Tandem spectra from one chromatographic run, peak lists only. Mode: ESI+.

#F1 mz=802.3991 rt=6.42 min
mz,intensity
152.070,3
220.037,27
221.040,3
250.050,3
268.058,4
286.068,3
337.274,100
338.276,20
339.278,2
430.113,3
448.125,3
466.135,3
556.303,12
557.307,5

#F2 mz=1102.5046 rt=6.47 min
mz,intensity
152.071,13
170.081,5
220.038,7
294.075,5
313.274,48
314.279,11
393.245,3
436.282,4
454.300,10
514.293,13
532.304,100
533.307,31
534.310,8
544.306,4
562.314,24
563.319,11
580.327,15
581.325,4
598.333,5
616.351,8
699.355,6
742.377,3
760.390,6
761.397,5
778.389,8
940.434,5
1084.494,6
1102.503,12

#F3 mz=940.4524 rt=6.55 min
mz,intensity
104.108,7
140.072,3
152.070,12
170.081,5
188.091,4
220.036,7
313.274,55
314.278,12
350.145,3
454.293,7
481.235,4
512.195,3
514.294,14
515.300,5
532.304,100
533.306,26
534.310,6
540.305,5
562.315,18
563.317,7
580.324,19
581.329,4
616.340,4
742.381,5
778.395,5
904.428,4
922.448,6
940.446,10

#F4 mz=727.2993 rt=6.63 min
mz,intensity
337.210,3
455.188,35
455.691,4
456.188,7
473.198,100
474.202,24
475.205,5
547.235,3
622.033,3
635.251,36
636.258,13
637.252,4

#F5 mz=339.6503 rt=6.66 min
mz,intensity
81.069,13
86.059,8
95.088,8
109.100,10
118.920,12
136.932,100
142.016,12
154.942,78
161.964,10
172.952,31
174.948,10
179.973,14
188.093,13
190.963,12
192.959,52
197.985,11
210.967,48
221.984,20
228.979,28
239.993,46
246.992,9
254.011,12
258.005,37
272.020,9
282.006,9
296.021,13
314.031,14
337.205,9

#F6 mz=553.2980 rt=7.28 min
mz,intensity
155.010,4
184.073,3
199.021,3
220.042,2
377.266,12
378.269,3
419.279,6
420.285,2
550.628,3
551.625,2
553.299,100

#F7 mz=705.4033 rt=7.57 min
mz,intensity
184.075,28
226.951,5
543.351,11
703.389,6
705.402,100

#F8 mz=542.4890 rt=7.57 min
mz,intensity
104.108,3
146.981,3
182.153,6
184.078,3
200.165,71
200.952,5
201.170,7
301.138,4
313.275,3
326.303,12
341.306,4
355.217,6
483.248,4
485.269,3
487.279,11
542.490,100

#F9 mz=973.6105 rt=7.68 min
mz,intensity
109.103,8
123.113,4
149.133,6
159.118,5
184.075,5
187.145,5
241.194,5
243.210,8
259.206,9
261.221,19
262.229,5
317.246,5
333.243,17
335.259,74
336.262,18
337.270,21
353.268,21
369.262,5
489.357,5
521.445,4
529.390,5
546.348,4
595.480,13
613.484,100
614.487,43
615.484,14
631.498,11
632.491,7

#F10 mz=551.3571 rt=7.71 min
mz,intensity
104.108,1
124.998,1
184.073,11
185.076,1
465.240,1
551.355,100

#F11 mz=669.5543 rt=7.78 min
mz,intensity
184.073,31
346.272,100
347.275,21
348.276,2
575.504,2

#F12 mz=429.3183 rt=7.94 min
mz,intensity
311.295,12
312.295,6
373.219,3
427.252,3
429.319,100

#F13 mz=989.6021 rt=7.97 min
mz,intensity
261.216,3
279.229,5
337.273,4
353.271,4
989.602,100

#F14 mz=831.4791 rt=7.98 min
mz,intensity
86.098,5
95.087,4
104.108,7
184.072,73
185.075,6
313.273,12
413.222,8
507.404,8
508.407,7
531.408,6
532.401,4
575.228,5
575.498,7
687.628,5
829.543,4
831.473,100

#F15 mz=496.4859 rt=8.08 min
mz,intensity
123.041,5
124.997,5
158.965,8
170.153,100
171.156,16
184.074,40
193.083,6
310.313,14
311.309,5
479.452,6
496.485,73

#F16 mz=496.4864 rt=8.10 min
mz,intensity
170.154,100
171.156,24
184.074,29
310.316,6
494.573,7
496.485,70

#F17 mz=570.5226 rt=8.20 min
mz,intensity
155.008,5
200.166,58
201.168,17
288.263,3
313.272,6
336.933,3
337.202,5
354.336,5
355.343,5
428.014,3
509.279,3
531.263,11
570.520,100

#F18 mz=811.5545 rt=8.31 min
mz,intensity
109.101,3
124.999,4
163.148,3
184.073,100
185.077,7
259.211,6
263.240,4
286.991,4
335.261,13
337.274,5
507.410,3
613.477,9
614.495,3
631.565,5
673.616,24
674.620,5
794.546,7
808.547,4
809.526,4

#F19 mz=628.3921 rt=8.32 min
mz,intensity
184.075,3
283.265,11
625.032,18
625.298,4
625.392,5
626.407,3
628.388,100

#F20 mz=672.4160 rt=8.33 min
mz,intensity
177.112,3
184.072,6
283.260,6
575.502,25
576.501,9
577.519,7
606.384,5
669.329,5
672.414,100

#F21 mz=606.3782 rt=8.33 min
mz,intensity
123.117,2
171.100,3
200.954,5
283.263,15
284.262,4
323.195,5
509.394,3
603.362,2
606.377,100

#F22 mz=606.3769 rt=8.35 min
mz,intensity
170.118,2
184.073,2
283.263,16
284.269,3
603.374,4
606.375,100

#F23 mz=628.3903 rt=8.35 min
mz,intensity
123.117,2
283.263,7
284.271,3
295.114,2
543.003,2
625.030,7
625.391,3
628.389,100

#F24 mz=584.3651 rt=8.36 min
mz,intensity
140.069,3
283.264,10
284.265,3
323.199,3
333.152,4
484.375,3
558.016,10
581.342,2
582.522,3
584.364,100

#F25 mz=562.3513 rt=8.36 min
mz,intensity
283.264,17
562.350,100

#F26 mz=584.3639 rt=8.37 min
mz,intensity
283.264,8
284.271,4
409.348,5
475.996,3
491.372,2
519.254,2
558.020,6
581.847,2
582.518,2
584.363,100

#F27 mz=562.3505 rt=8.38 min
mz,intensity
89.060,6
184.168,3
283.262,18
559.378,3
562.350,100

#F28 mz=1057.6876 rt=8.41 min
mz,intensity
353.262,2
996.584,3
1057.686,100

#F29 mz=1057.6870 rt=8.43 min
mz,intensity
1057.688,100

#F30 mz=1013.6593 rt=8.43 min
mz,intensity
283.265,2
308.293,3
336.253,2
1010.572,2
1011.598,2
1013.660,100

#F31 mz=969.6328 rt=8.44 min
mz,intensity
184.078,2
277.224,2
351.255,2
353.275,3
969.634,100

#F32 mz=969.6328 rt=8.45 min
mz,intensity
86.095,2
261.218,2
277.216,4
278.221,1
295.221,2
337.276,2
353.277,3
969.635,100

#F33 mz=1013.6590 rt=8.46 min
mz,intensity
306.277,3
308.294,5
336.249,5
1011.664,3
1013.663,100

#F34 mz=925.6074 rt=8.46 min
mz,intensity
184.072,3
226.951,3
922.013,4
925.608,100

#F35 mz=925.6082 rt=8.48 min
mz,intensity
137.131,2
184.071,4
922.009,2
925.607,100

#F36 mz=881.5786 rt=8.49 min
mz,intensity
184.074,27
185.076,3
286.989,3
354.272,2
878.533,4
879.527,2
881.582,100

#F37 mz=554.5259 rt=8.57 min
mz,intensity
123.040,3
127.110,5
154.124,4
165.087,4
184.170,83
185.175,11
255.237,3
311.297,4
340.319,5
354.339,6
355.337,3
363.173,4
411.402,3
453.353,4
537.508,4
551.631,38
552.516,6
552.629,13
554.526,100

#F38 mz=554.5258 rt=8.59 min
mz,intensity
123.119,3
140.067,3
154.123,10
170.153,10
184.132,3
184.170,92
185.174,13
201.115,4
237.108,4
311.292,3
354.339,8
411.401,3
428.425,5
536.537,3
537.505,5
538.523,3
550.633,4
551.631,29
552.506,10
552.636,10
554.527,100

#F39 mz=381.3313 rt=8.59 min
mz,intensity
111.037,8
129.048,19
131.028,5
145.043,24
347.284,6
363.321,17
364.329,4
365.300,6
381.330,100

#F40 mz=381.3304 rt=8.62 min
mz,intensity
95.006,3
111.038,15
127.033,6
129.048,26
131.029,5
145.042,18
146.046,5
347.291,4
363.320,23
364.326,4
365.299,11
366.311,3
367.300,3
381.330,100

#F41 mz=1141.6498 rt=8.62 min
mz,intensity
128.958,6
1141.651,100

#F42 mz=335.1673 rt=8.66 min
mz,intensity
95.085,12
126.986,13
140.988,10
143.000,10
146.991,9
152.998,11
155.001,10
168.994,18
170.993,26
174.991,12
178.981,17
184.987,11
185.007,9
189.007,13
201.035,13
203.054,13
215.048,13
227.052,10
237.060,15
241.065,11
250.066,12
255.068,12
279.112,10
283.114,17
329.120,14
331.136,27
333.152,82
335.166,100

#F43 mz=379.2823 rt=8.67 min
mz,intensity
95.086,4
111.037,20
112.039,4
127.032,9
129.048,25
130.047,5
130.999,4
145.043,13
149.013,4
178.977,4
223.099,7
251.124,4
258.087,4
284.126,4
321.214,5
333.154,6
334.153,14
335.171,11
336.168,18
337.172,4
339.221,15
340.226,7
347.288,5
348.291,5
353.168,4
357.234,5
363.317,10
379.283,100

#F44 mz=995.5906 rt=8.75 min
mz,intensity
161.134,1
277.221,1
304.260,1
306.281,2
353.271,1
552.501,1
699.355,5
700.353,1
701.355,1
715.355,1
833.552,1
991.574,1
993.569,3
995.592,100

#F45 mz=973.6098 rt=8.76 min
mz,intensity
109.100,7
137.133,5
149.132,11
163.151,8
173.131,6
187.148,8
233.228,5
243.211,19
244.216,6
261.222,100
262.227,14
263.232,5
279.232,89
280.239,12
297.242,30
315.251,5
333.247,5
335.259,25
336.264,5
337.276,6
351.255,9
353.270,61
354.268,12
405.266,7
423.273,11
631.495,10
757.518,5
793.542,9

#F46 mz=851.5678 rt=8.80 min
mz,intensity
184.073,11
185.080,2
283.018,2
283.265,2
595.473,1
671.620,1
851.569,100

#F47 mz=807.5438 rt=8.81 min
mz,intensity
184.074,21
306.281,1
335.256,1
455.330,1
629.474,1
804.489,1
805.527,1
807.544,100

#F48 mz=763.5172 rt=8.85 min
mz,intensity
184.073,7
198.144,1
339.291,1
645.469,1
761.489,1
763.518,100

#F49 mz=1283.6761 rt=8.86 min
mz,intensity
163.060,3
335.260,2
509.154,1
1005.460,2
1283.677,100

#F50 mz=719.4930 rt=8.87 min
mz,intensity
184.074,2
306.284,1
308.291,1
461.205,2
577.521,1
578.529,1
601.512,1
619.455,1
621.485,1
622.494,1
623.495,2
716.451,1
716.959,1
717.440,2
719.493,100

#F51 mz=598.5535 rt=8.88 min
mz,intensity
182.154,3
200.165,58
201.166,5
202.167,1
271.238,2
337.273,2
382.372,7
383.373,2
456.447,1
581.535,1
598.552,100

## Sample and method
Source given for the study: food metagenome
Mass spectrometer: maXis
Method: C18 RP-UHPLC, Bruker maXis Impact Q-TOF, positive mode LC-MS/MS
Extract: ethanol
Material: food and beverage
Data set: Global Foodomics dataset 3500
Keywords: food
